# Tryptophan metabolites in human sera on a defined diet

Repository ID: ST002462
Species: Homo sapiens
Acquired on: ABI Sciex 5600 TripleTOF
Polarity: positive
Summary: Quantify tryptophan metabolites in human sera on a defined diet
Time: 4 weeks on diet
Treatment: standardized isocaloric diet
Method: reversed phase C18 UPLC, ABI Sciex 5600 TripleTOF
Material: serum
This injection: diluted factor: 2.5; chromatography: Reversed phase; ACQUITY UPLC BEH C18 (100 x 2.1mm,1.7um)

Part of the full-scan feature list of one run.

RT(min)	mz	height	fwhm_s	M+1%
2.15	90.908	7.4e1	23	-
2.15	202.975	6.2e1	14	-
2.15	116.115	5.6e1	21	-
2.15	55.057	4.8e1	23	-
2.15	118.948	4.2e1	28	-
2.15	84.087	3.6e1	16	-
2.19	149.036	2.6e2	46	-
2.19	155.017	2.4e2	14	-
2.19	163.128	9.3e1	25	-
2.23	203.992	3.4e2	11	-
2.23	175.994	1.8e2	16	-
2.23	253.981	1.7e2	11	-
2.23	145.968	1.7e2	14	-
2.23	234.006	1.2e2	18	-
2.23	281.082	1.1e2	16	-
2.23	227.222	1.0e2	11	-
2.23	102.099	8.9e1	62	-
2.23	153.105	8.6e1	23	-
2.23	282.309	8.5e1	37	-
2.23	199.192	8.1e1	23	-
2.23	123.127	7.7e1	18	-
2.23	147.057	7.7e1	28	-
2.23	121.039	7.7e1	14	-
2.23	297.289	7.6e1	11	-
2.23	100.940	7.6e1	18	-
2.23	138.067	7.1e1	53	-
2.23	142.062	6.7e1	9	-
2.23	137.145	6.7e1	32	-
2.23	175.133	6.3e1	21	-
2.23	115.095	5.8e1	62	-
2.23	184.116	5.6e1	48	-
2.23	185.143	5.2e1	16	-
2.23	135.091	5.2e1	23	-
2.23	100.047	5.1e1	9	-
2.26	79.060	4.9e2	14	-
2.26	91.061	4.7e2	9	-
2.26	93.077	3.2e2	11	-
2.26	148.089	3.0e2	9	-
2.26	102.055	2.6e2	7	-
2.26	105.077	1.8e2	16	-
